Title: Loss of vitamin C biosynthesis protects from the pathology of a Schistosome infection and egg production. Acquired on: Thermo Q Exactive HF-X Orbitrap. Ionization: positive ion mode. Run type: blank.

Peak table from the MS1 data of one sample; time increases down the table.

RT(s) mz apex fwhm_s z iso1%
727 169.094 8.0e5 15 1 8
727 359.163 3.7e5 13 - -
727 207.050 3.6e5 18 - -
727 102.091 3.3e5 18 - -
727 144.023 1.1e5 29 - -
727 138.054 1.0e5 11 - -
727 140.001 9.1e4 10 - -
727 77.813 7.9e4 22 - -
727 77.881 7.4e4 17 - -
728 214.090 1.2e6 17 - -
728 212.089 3.6e5 14 - -
728 112.075 3.3e5 16 - -
728 225.408 2.8e5 13 - -
728 101.107 1.7e5 9 - -
728 212.153 1.4e5 15 - -
728 354.284 1.1e5 16 - -
728 156.114 1.1e5 24 - -
728 360.196 1.1e5 17 - -
728 145.007 9.2e4 6 - -
728 77.847 6.2e4 25 - -
730 111.091 1.9e5 16 - -
730 435.145 1.8e5 14 - -
730 85.065 1.5e5 11 - -
730 527.250 1.3e5 11 - -
730 231.091 1.1e5 19 - -
730 85.078 1.1e5 14 - -
730 212.077 8.7e4 19 - -
730 634.451 6.4e4 13 - -
731 147.079 7.3e5 8 - -
731 148.109 3.8e5 16 - -
731 185.068 2.7e5 16 - -
731 178.058 1.5e5 9 - -
731 249.102 9.3e4 11 - -
731 147.584 8.6e4 10 - -
731 107.060 7.3e4 13 - -
732 423.181 3.3e5 16 - -
732 130.083 3.0e5 11 - -
732 359.203 3.0e5 16 - -
732 147.118 2.9e5 13 - -
732 194.084 2.6e5 18 - -
732 126.102 2.2e5 26 - -
732 214.099 2.1e5 24 - -
732 82.065 1.9e5 16 - -
732 147.125 1.7e5 11 - -
732 194.153 1.6e5 9 - -
732 156.112 1.6e5 22 - -
732 228.195 1.6e5 50 - -
732 248.168 1.2e5 25 - -
732 213.094 1.2e5 8 - -
732 431.085 1.1e5 11 - -
733 363.045 3.1e5 22 - -
733 313.142 2.9e5 154 - -
733 385.027 2.2e5 11 - -
733 156.073 1.8e5 24 - -
733 385.152 1.7e5 9 - -
733 127.086 1.1e5 18 - -
733 401.001 9.1e4 18 - -
734 327.079 2.3e5 18 - -
734 80.049 2.0e5 22 - -
734 213.159 1.8e5 18 - -
734 147.122 1.7e5 8 - -
734 198.123 9.6e4 30 - -
734 146.644 9.4e4 11 - -
734 251.054 8.0e4 13 - -
734 81.070 7.5e4 33 - -
734 215.093 6.7e4 5 - -
735 212.089 3.5e5 14 - -
735 113.070 2.4e5 8 - -
735 246.180 2.0e5 7 - -
735 84.082 1.9e5 17 - -
735 230.139 1.6e5 25 - -
735 101.071 1.5e5 24 - -
735 590.424 1.4e5 47 - -
735 157.073 1.2e5 14 - -
735 699.254 1.1e5 11 - -
735 285.068 9.0e4 6 - -
735 212.112 8.6e4 8 - -
735 174.112 8.3e4 16 - -
735 132.065 6.3e4 8 - -
736 147.109 7.7e5 6 - -
736 266.160 2.2e5 17 - -
736 94.065 1.2e5 8 - -
736 159.112 1.2e5 17 - -
736 117.102 7.7e4 10 - -
736 421.173 7.5e4 13 - -
736 291.112 7.1e4 6 - -
738 160.075 2.7e5 29 - -
738 481.015 1.4e5 23 - -
738 144.065 1.4e5 27 - -
738 195.122 1.2e5 24 - -
738 202.107 6.5e4 18 - -
738 314.146 6.2e4 14 - -
738 204.994 5.5e4 10 - -
739 355.069 2.0e5 90 - -
739 185.092 1.0e5 21 - -
739 624.235 7.9e4 13 - -
739 113.107 7.8e4 17 - -
739 420.318 6.1e4 16 - -
740 147.080 2.9e5 8 - -
741 104.107 1.1e6 7 - -
741 239.105 8.7e5 7 - -
741 212.101 2.3e5 11 - -
741 178.122 1.4e5 29 - -
741 155.154 6.1e4 7 - -
741 181.097 5.4e4 8 - -
742 130.097 6.8e5 5 - -
742 270.147 1.1e5 56 - -
743 100.112 1.7e5 23 - -
743 158.081 1.1e5 25 - -
743 452.320 7.3e4 8 - -
744 128.070 1.0e6 118 - -
744 124.087 2.7e5 19 - -
744 169.133 2.3e5 31 - -
744 502.996 1.2e5 15 - -
744 193.001 1.1e5 6 - -
744 213.094 9.6e4 7 - -
744 87.044 9.2e4 8 - -
744 299.977 8.4e4 11 - -
744 222.054 7.8e4 14 - -
746 114.073 1.8e5 9 - -
746 94.929 1.1e5 13 - -
746 365.206 8.2e4 11 - -
746 183.061 8.1e4 7 - -
746 465.143 7.8e4 11 - -
746 140.107 7.5e4 17 - -
746 351.936 7.0e4 9 - -
746 177.102 6.3e4 8 - -
746 388.127 6.3e4 10 - -
747 175.105 4.1e5 24 - -
747 136.021 2.2e5 37 - -
747 100.075 1.5e5 13 - -
747 403.178 9.7e4 47 - -
748 98.060 1.5e5 19 - -
748 118.064 9.7e4 30 - -
748 149.071 7.7e4 8 - -
748 115.086 7.4e4 5 - -
748 141.065 6.4e4 8 - -
748 151.096 6.1e4 13 - -
748 300.201 5.3e4 9 - -
749 239.105 4.8e5 8 - -
749 175.730 2.4e5 22 - -
749 224.127 1.5e5 15 - -
749 75.100 1.3e5 36 - -
749 72.044 1.0e5 33 - -
749 452.880 8.5e4 13 - -
749 250.037 7.1e4 10 - -
750 176.116 1.6e6 9 - -
750 175.125 7.4e5 5 - -
750 175.130 4.4e5 9 - -
750 175.103 3.6e5 16 - -
750 157.108 1.9e5 17 - -
750 131.100 1.8e5 8 - -
750 187.037 1.5e5 19 - -
750 177.126 9.3e4 6 - -
751 175.113 1.1e6 17 - -
751 225.410 2.1e5 39 - -
751 208.169 1.6e5 41 - -
751 431.084 1.6e5 13 - -
751 179.090 1.0e5 13 - -
751 129.073 6.5e4 37 - -
752 221.084 1.9e5 38 - -
752 198.104 1.1e5 18 - -
752 154.044 7.2e4 8 - -
754 445.118 1.3e6 150 1 33
754 213.074 4.8e5 17 - -
754 70.065 4.4e5 6 - -
754 402.178 3.8e5 113 - -
754 349.229 2.2e5 11 - -
754 369.121 1.8e5 42 - -
754 606.222 1.4e5 13 - -
754 300.469 1.2e5 26 - -
754 77.823 9.3e4 26 - -
754 331.044 8.5e4 14 - -
755 223.063 3.5e5 49 - -
755 419.314 1.9e5 52 - -
755 509.020 1.8e5 14 - -
755 279.092 1.6e5 33 - -
755 88.021 1.3e5 13 - -
755 415.175 1.2e5 9 - -
755 132.065 1.1e5 17 - -
755 382.043 1.1e5 22 - -
755 170.096 9.2e4 11 - -
755 700.250 7.9e4 19 - -
755 299.061 7.2e4 10 - -
755 129.065 6.4e4 19 - -
756 175.128 5.6e5 9 - -
756 175.126 5.6e5 23 - -
756 429.087 5.4e5 150 - -
756 175.107 4.5e5 5 - -
756 114.102 2.0e5 16 - -
756 83.061 1.9e5 9 - -
756 97.076 1.8e5 24 - -
756 230.140 1.8e5 16 - -
756 373.097 1.5e5 15 - -
756 292.197 1.4e5 13 - -
756 173.222 1.3e5 18 - -
756 177.046 1.2e5 16 - -
756 77.812 7.1e4 17 - -
757 104.107 5.1e5 6 - -
757 463.145 4.6e5 45 - -
757 239.105 4.2e5 8 - -
757 235.056 4.0e5 21 - -
757 447.115 2.5e5 56 - -
757 371.211 2.0e5 16 - -
757 295.102 1.9e5 34 - -
757 465.142 1.1e5 20 - -
757 248.058 1.0e5 32 - -
758 219.082 6.1e5 22 - -
758 175.111 3.9e5 10 - -
758 355.085 2.6e5 19 - -
758 104.992 1.4e5 16 - -
758 131.129 1.1e5 25 - -
758 512.993 9.2e4 9 - -
758 133.097 6.5e4 29 - -
759 175.125 1.0e6 22 - -
759 175.139 3.2e5 7 - -
759 172.152 2.0e5 23 - -
759 239.094 1.9e5 18 - -
759 136.087 1.3e5 34 - -
759 370.294 1.0e5 41 - -
759 388.201 9.1e4 28 - -
759 772.272 7.7e4 31 - -
759 251.030 7.1e4 15 - -
760 430.087 2.0e5 54 - -
760 172.116 1.2e5 24 - -
760 228.231 1.1e5 17 - -
760 177.119 1.0e5 21 - -
760 194.084 7.9e4 31 - -
762 175.076 1.2e6 33 - -
762 174.510 2.7e5 22 - -
762 391.052 1.7e5 17 - -
762 117.074 8.2e4 11 - -
763 175.133 4.5e5 7 - -
763 175.131 4.4e5 8 - -
763 175.103 3.2e5 9 - -
763 253.095 1.3e5 16 - -
763 110.060 1.2e5 22 - -
763 354.284 7.1e4 14 - -
764 175.162 1.3e6 15 - -
764 152.047 2.3e5 10 - -
764 131.081 1.9e5 98 - -
764 502.372 1.7e5 30 - -
764 212.101 1.4e5 10 - -
764 174.510 1.3e5 15 - -
764 391.283 9.6e4 21 - -
764 141.065 8.3e4 35 - -
764 540.329 7.5e4 13 - -
764 81.070 7.4e4 16 - -
764 87.044 7.0e4 21 - -
764 300.472 6.7e4 9 - -
765 175.115 1.3e6 9 - -
765 70.065 3.3e5 21 - -
765 333.168 9.7e4 17 - -
765 127.050 7.6e4 48 - -
765 284.221 6.5e4 13 - -
766 372.100 1.5e5 8 - -
766 185.050 1.3e5 15 - -
766 149.071 8.7e4 22 - -
766 140.107 7.3e4 17 - -
766 222.054 5.9e4 16 - -
767 130.086 1.0e6 14 - -
767 130.159 1.3e5 36 - -
767 144.065 1.1e5 26 - -
767 204.995 1.0e5 10 - -
767 178.122 1.0e5 8 - -
767 391.910 9.7e4 15 - -
767 155.154 9.3e4 13 - -
767 699.254 8.1e4 25 - -
767 177.126 7.1e4 10 - -
767 165.065 4.9e4 21 - -
768 175.163 5.9e5 10 - -
768 143.081 9.7e4 10 - -
768 503.376 6.2e4 21 - -
768 145.097 5.6e4 32 - -
768 77.878 5.3e4 26 - -
770 584.354 8.2e4 11 - -
771 160.901 1.7e5 86 - -
771 239.148 8.8e4 21 - -
771 190.049 7.0e4 14 - -
771 190.107 6.0e4 15 - -
771 172.133 5.8e4 8 - -
771 562.341 5.6e4 14 - -
771 119.126 5.6e4 10 - -
772 170.096 8.5e4 16 - -
772 356.069 7.9e4 13 - -
772 200.128 6.9e4 29 - -
772 206.077 5.2e4 20 - -
773 195.122 1.1e5 31 - -
773 340.949 8.1e4 15 - -
773 175.146 6.6e4 12 - -
773 178.986 5.2e4 13 - -
773 194.997 5.2e4 17 - -
774 89.071 1.5e5 24 - -
774 185.050 1.5e5 6 - -
774 239.027 8.0e4 20 - -
774 213.094 6.2e4 43 - -
774 235.080 5.5e4 21 - -
774 157.108 5.3e4 23 - -
775 212.101 1.4e5 32 - -
775 124.039 1.4e5 62 - -
775 159.112 1.1e5 38 - -
775 130.049 1.1e5 44 - -
775 118.110 9.3e4 31 - -
775 354.284 8.6e4 5 - -
775 314.146 8.0e4 10 - -
775 99.091 5.3e4 30 - -
777 212.100 9.4e4 21 - -
777 175.731 7.3e4 15 - -
777 108.044 5.0e4 103 - -
777 150.058 4.9e4 12 - -
778 117.102 9.9e4 26 - -
778 138.054 7.8e4 7 - -
780 212.089 9.6e4 14 - -
780 118.083 9.3e4 8 - -
780 230.247 6.1e4 16 - -
780 250.038 6.1e4 15 - -
780 82.052 4.9e4 24 - -
781 139.123 6.2e4 12 - -
781 156.040 5.9e4 22 - -
783 171.112 1.4e6 14 - -
783 124.087 3.0e5 23 - -
783 170.092 2.6e5 24 - -
783 97.039 2.0e5 104 - -
783 146.980 1.7e5 14 - -
783 154.044 1.0e5 28 - -
783 139.050 7.9e4 36 - -
783 212.164 7.4e4 6 - -
783 365.206 7.0e4 14 - -
783 175.090 6.8e4 17 - -
783 212.152 6.2e4 7 - -
783 634.450 6.2e4 16 - -
783 160.097 6.0e4 21 - -
783 262.977 6.0e4 17 - -
783 153.063 5.4e4 28 - -
783 211.137 5.0e4 8 - -
785 189.134 7.0e5 20 - -
785 404.175 8.7e4 29 - -
785 167.048 8.2e4 7 - -
785 157.073 7.0e4 48 - -
785 304.899 4.9e4 17 - -
786 128.953 3.7e5 110 - -
786 156.073 8.3e4 20 - -
786 322.076 6.1e4 33 - -
786 98.071 4.8e4 12 - -
787 129.065 9.0e4 14 - -
787 107.060 6.8e4 73 - -
787 122.056 5.5e4 16 - -
787 116.107 5.0e4 40 - -
788 114.091 6.1e5 389 - -
788 156.080 1.0e5 18 - -
788 284.221 6.2e4 79 - -
788 122.106 6.1e4 76 - -
788 650.393 5.9e4 14 - -
789 167.081 7.2e4 30 - -
789 331.044 7.0e4 17 - -
789 95.062 5.8e4 36 - -
789 157.133 5.1e4 29 - -
790 170.092 1.7e5 6 - -
790 198.123 1.5e5 21 - -
790 156.080 8.3e4 18 - -
790 393.947 7.3e4 20 - -
790 205.047 5.8e4 25 - -
792 155.081 6.7e4 15 - -
792 139.988 6.0e4 39 - -
793 127.086 8.8e4 7 - -
794 93.045 9.8e4 29 - -
794 212.089 9.3e4 14 - -
795 212.038 6.4e4 15 - -
795 518.316 5.4e4 38 - -
795 220.966 4.8e4 8 - -
796 74.060 5.1e5 112 - -
796 156.040 7.7e4 24 - -
797 194.153 9.8e4 32 - -
797 335.944 8.7e4 37 - -
797 144.024 5.1e4 13 - -
797 562.342 4.8e4 28 - -
798 80.948 6.7e4 27 - -
798 156.081 6.1e4 14 - -
798 376.898 5.3e4 31 - -
801 405.198 1.0e5 25 - -
801 213.122 8.0e4 10 - -
801 175.077 7.9e4 7 - -
801 176.091 5.2e4 32 - -
802 124.087 2.2e5 20 - -
802 111.074 9.4e4 20 - -
802 122.078 6.4e4 22 - -
803 372.103 7.4e4 14 - -
803 87.044 6.8e4 35 - -
804 156.113 8.7e4 64 - -
805 454.814 6.1e4 17 - -
810 496.302 6.1e4 63 - -
810 122.056 5.6e4 13 - -
810 121.064 5.3e4 64 - -
811 388.126 5.9e4 12 - -
811 142.086 5.0e4 16 - -
814 123.055 2.2e5 73 - -
814 166.107 9.9e4 21 - -
814 212.089 9.1e4 16 - -
814 122.056 6.3e4 35 - -
814 503.375 5.3e4 28 - -
